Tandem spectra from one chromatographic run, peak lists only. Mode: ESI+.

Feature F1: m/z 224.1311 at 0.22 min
m/z              интенсивность
---------------------------------
84.0809          16
110.0714         4
129.1023         2
134.9990         7
150.0514         3
152.0671         3
153.0096         4
162.9939         8
172.9782         3
173.0774         4
183.0617         5
190.9889         39
191.9897         8
196.0569         7
200.9730         11
201.0722         5
201.9739         2
206.0417         2
218.9840         100
219.9850         22

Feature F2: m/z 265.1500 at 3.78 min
m/z              интенсивность
---------------------------------
72.0812          4
89.1075          7
115.0868         3
145.0287         23
177.0549         100
178.0587         6
248.1282         7

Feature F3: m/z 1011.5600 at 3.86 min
m/z              интенсивность
---------------------------------
70.0656          4
108.0116         3
126.0222         100
147.1171         3
157.1016         3
159.1172         7
161.1327         4
197.1325         3
199.1482         3
208.0642         5
227.1437         4
307.2423         3
317.2267         6
319.2436         4
335.2369         15
336.2401         4
337.2530         7
353.2489         10
355.2643         4
371.2595         3
460.2532         11
462.2686         8
478.2622         21
480.2797         10
496.2736         21
497.2766         4

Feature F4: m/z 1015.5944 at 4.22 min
m/z              интенсивность
---------------------------------
107.0856         5
119.0856         3
126.0221         44
145.1013         4
147.1171         3
157.1015         3
159.1170         7
161.1327         3
185.1326         4
199.1485         8
208.0641         13
209.1327         19
211.1489         4
213.1641         9
227.1435         18
227.1785         8
229.1591         4
241.1953         5
319.2423         27
320.2457         6
337.2527         53
338.2563         12
462.2678         100
463.2712         23
464.2737         8
480.2783         18
481.2822         4
498.2888         4

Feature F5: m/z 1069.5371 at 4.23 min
m/z              интенсивность
---------------------------------
96.9515          3
126.0223         4
148.0046         6
208.0649         3
331.2065         3
337.2550         5
462.2677         7
500.2141         100
501.2202         6
516.1862         6
517.1896         5
518.2242         22
536.2349         12
554.2458         31
562.6809         3
624.2004         3
858.8542         3

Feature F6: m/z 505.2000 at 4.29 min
m/z              интенсивность
---------------------------------
148.0035         12
199.0221         5
329.1728         100
330.1765         12
337.2533         5
505.2053         46

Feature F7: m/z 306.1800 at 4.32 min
m/z              интенсивность
---------------------------------
95.0856          3
126.1041         8
137.0964         6
147.0435         4
150.0676         16
151.0756         100
162.0677         14
163.0753         2
164.0833         4
178.0632         3
180.1021         2
191.1071         29
255.1383         2
270.1614         6
288.1716         10
289.1795         2
306.1832         31

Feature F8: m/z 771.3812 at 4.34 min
m/z              интенсивность
---------------------------------
70.0656          2
124.0759         5
180.1022         100
181.1057         6
229.1550         2
303.1702         21
304.1736         3
305.1859         3
344.1732         3
345.1795         3
356.1348         18
470.2663         2

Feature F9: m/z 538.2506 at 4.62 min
m/z              интенсивность
---------------------------------
148.0042         100
377.2450         2
395.2566         16
413.2671         16
484.2502         11
502.2437         11
520.2396         19
521.2460         3
538.2500         71

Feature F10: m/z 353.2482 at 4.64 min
m/z              интенсивность
---------------------------------
83.0857          20
95.0857          23
123.0813         12
126.0223         17
143.0859         45
145.1018         25
157.1017         18
169.1015         28
171.1173         16
183.1172         20
185.1327         13
197.1327         17
209.1331         26
211.1488         32
225.1641         33
227.1442         17
229.1589         17
235.1488         94
243.1390         12
245.1545         29
249.1644         15
253.1593         78
271.1694         100
285.1857         31
297.1855         41
317.2270         57
335.2379         83
336.2408         14

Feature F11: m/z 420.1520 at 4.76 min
m/z              интенсивность
---------------------------------
61.5151          4
69.4702          4
71.4142          4
97.5165          4
127.2487         4
129.2884         4
130.4248         4
420.1528         100

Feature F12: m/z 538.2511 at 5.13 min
m/z              интенсивность
---------------------------------
91.9292          4
148.0042         100
184.0740         9
337.2532         3
377.1193         2
395.2576         13
413.2674         15
484.2487         11
502.2270         15
520.2522         9
538.2516         75

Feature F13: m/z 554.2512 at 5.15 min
m/z              интенсивность
---------------------------------
86.0965          5
119.1219         5
141.8749         5
230.1951         5
242.0843         5
254.9970         5
496.6061         5
518.2078         29
536.2283         28
554.2466         100

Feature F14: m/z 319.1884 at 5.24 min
m/z              интенсивность
---------------------------------
166.9199         7
182.9846         6
207.8463         8
319.1887         100

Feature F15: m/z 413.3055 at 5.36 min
m/z              интенсивность
---------------------------------
67.0549          6
81.0703          20
91.9290          7
93.0702          17
95.0859          15
101.0601         7
107.0854         15
109.1013         16
113.0964         9
119.0857         9
121.1016         17
133.1011         7
135.1168         15
145.1014         16
147.1171         17
149.1332         9
157.1014         8
159.1174         18
161.1331         25
187.1481         15
199.1500         8
209.1152         8
213.1644         19
227.1806         9
241.1957         9
255.2113         23
395.2938         8
413.3086         100

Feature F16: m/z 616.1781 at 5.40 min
m/z              интенсивность
---------------------------------
78.0896          3
86.0968          4
223.8849         4
241.1504         3
287.7854         4
299.1386         22
300.1443         12
337.3474         4
498.1516         17
551.4341         4
557.1630         50
558.1648         11
595.7781         4
616.1780         100

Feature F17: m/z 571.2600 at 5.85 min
m/z              интенсивность
---------------------------------
82.0113          2
104.1073         4
138.9526         2
167.8428         2
174.9691         3
202.9133         3
331.1365         3
333.1509         16
335.1265         4
335.1671         100
336.1709         13
409.2041         12

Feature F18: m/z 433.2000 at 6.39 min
m/z              интенсивность
---------------------------------
91.9281          3
109.9855         3
136.9313         5
154.9421         35
172.9525         92
190.9633         30
198.9675         4
210.9687         11
212.9842         3
280.3075         3
372.1089         3
415.1927         15
433.2030         100

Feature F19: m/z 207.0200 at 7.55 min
m/z              интенсивность
---------------------------------
115.9643         100
116.9720         5
133.9749         39
156.9908         4
165.9912         7
184.0018         11

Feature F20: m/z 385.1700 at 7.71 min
m/z              интенсивность
---------------------------------
131.0005         14
140.9846         28
143.0003         15
155.0006         22
157.0161         12
167.0004         17
169.0160         27
170.9951         24
174.9903         41
177.0213         12
183.0320         15
185.0113         19
186.9910         16
189.0059         100
191.0005         11
191.0369         13
199.0268         12
203.0214         19
205.0164         16
209.0106         17
211.0267         24
215.0212         21
217.0162         12
217.0531         11
223.0264         14
237.0424         13
263.0579         11
385.1680         90

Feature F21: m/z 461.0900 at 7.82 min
m/z              интенсивность
---------------------------------
57.0706          10
57.9353          41
91.9303          9
140.9842         12
148.9981         100
153.9927         52
157.0172         9
206.9744         10
223.0360         12
232.2545         9
266.9266         10
268.9409         18
278.9232         10
313.2737         47
353.2682         14
443.2536         13
457.0589         13

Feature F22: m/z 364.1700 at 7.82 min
m/z              интенсивность
---------------------------------
132.9957         45
142.9803         39
144.9957         25
156.9958         39
159.0117         44
168.9957         37
171.0113         53
173.0273         28
176.9858         76
179.0161         27
183.0116         33
185.0274         30
187.0065         52
191.0011         100
203.0012         39
205.0165         45
211.0063         25
213.0216         40
217.0179         28
225.0223         51
227.0382         36
229.0172         23
231.0330         84
232.0354         14
237.0215         24
251.0383         23
267.0698         36
364.1667         52

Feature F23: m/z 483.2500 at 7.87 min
m/z              интенсивность
---------------------------------
62.9823          32
124.9379         22
170.9798         48
227.0068         5
227.2568         3
437.2041         53
438.2061         4
483.2473         100

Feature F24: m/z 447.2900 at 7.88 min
m/z              интенсивность
---------------------------------
95.0860          5
98.9846          33
134.9825         7
155.0106         75
183.0421         100
187.0376         6
313.2735         5

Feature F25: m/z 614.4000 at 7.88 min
m/z              интенсивность
---------------------------------
55.9349          10
72.9375          8
90.9478          9
131.9877         2
151.9773         9
155.9871         2
165.9717         4
183.9827         3
192.9592         2
196.0191         3
229.0701         2
237.0563         4
238.0656         3
256.0750         4
264.0804         3
269.0836         3
275.0727         11
276.0792         2
277.0884         17
278.0952         13
289.0893         3
291.1057         7
295.0995         9
330.1288         4
332.1424         16
334.1594         100
335.1647         9
336.8003         2

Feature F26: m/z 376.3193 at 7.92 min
m/z              интенсивность
---------------------------------
67.0549          4
86.0966          13
91.9291          3
120.9768         2
125.0480         3
139.9519         3
238.0654         6
252.0801         3
271.2681         3
277.0862         3
330.1649         6
333.1516         19
334.1608         14
335.1672         82
336.1696         11
376.3191         100

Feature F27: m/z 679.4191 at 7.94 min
m/z              интенсивность
---------------------------------
91.9283          11
229.8591         7
246.7577         6
261.8302         6
625.0054         6
679.4181         100

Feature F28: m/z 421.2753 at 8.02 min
m/z              интенсивность
---------------------------------
57.0704          3
71.0862          3
95.0858          3
98.9844          39
153.0548         3
155.0107         87
171.0655         7
183.0421         100

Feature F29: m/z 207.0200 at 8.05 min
m/z              интенсивность
---------------------------------
115.9643         100
116.9723         6
133.9749         36
156.9908         4
165.9910         7
184.0019         11

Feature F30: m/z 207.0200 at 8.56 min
m/z              интенсивность
---------------------------------
115.9643         100
116.9720         5
133.9748         40
156.9908         4
165.9912         6
184.0019         12

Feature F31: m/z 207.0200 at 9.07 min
m/z              интенсивность
---------------------------------
113.9639         2
115.9642         100
116.9721         5
133.9749         38
156.9910         4
165.1137         3
165.9913         6
184.0018         11

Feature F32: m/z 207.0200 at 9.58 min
m/z              интенсивность
---------------------------------
106.9120         2
115.9643         100
116.9720         3
133.9748         34
148.0869         5
156.9910         3
165.1140         8
165.9909         3
184.0020         13

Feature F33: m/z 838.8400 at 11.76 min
m/z              интенсивность
---------------------------------
90.9768          42
158.9644         56
226.9520         100
294.9396         4
362.9271         16
430.9138         9

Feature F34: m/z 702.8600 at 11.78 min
m/z              интенсивность
---------------------------------
90.9768          51
158.9644         57
226.9520         100
294.9391         4
362.9271         13
430.9136         3

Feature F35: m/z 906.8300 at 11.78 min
m/z              интенсивность
---------------------------------
90.9768          44
158.9644         51
226.9520         100
294.9384         3
362.9272         18
430.9145         11

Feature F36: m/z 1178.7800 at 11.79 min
m/z              интенсивность
---------------------------------
90.9768          34
91.9257          2
91.9312          2
158.9644         47
226.9520         100
362.9266         14
430.9143         11

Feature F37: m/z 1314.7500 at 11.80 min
m/z              интенсивность
---------------------------------
61.0577          3
74.9364          3
90.9769          33
91.9263          7
91.9313          6
158.9645         37
226.9518         100
286.2481         4
303.1356         4
310.2988         3
362.9282         17
393.7408         4
430.9170         6
709.5426         5
799.7629         4

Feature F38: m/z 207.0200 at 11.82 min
m/z              интенсивность
---------------------------------
115.9643         100
116.9720         6
133.9748         38
156.9910         4
165.9912         7
184.0019         11

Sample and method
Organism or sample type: Mus musculus
Acquired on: Q Exactive
Preparation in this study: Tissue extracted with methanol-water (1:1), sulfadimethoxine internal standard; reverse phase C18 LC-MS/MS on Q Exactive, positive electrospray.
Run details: material: jejunum; method: reverse phase C18, positive ESI, Q Exactive; extract: methanol-water (1:1)
Dataset: ABX 3D Mouse Plates 1-16
Tags: 3DMouse
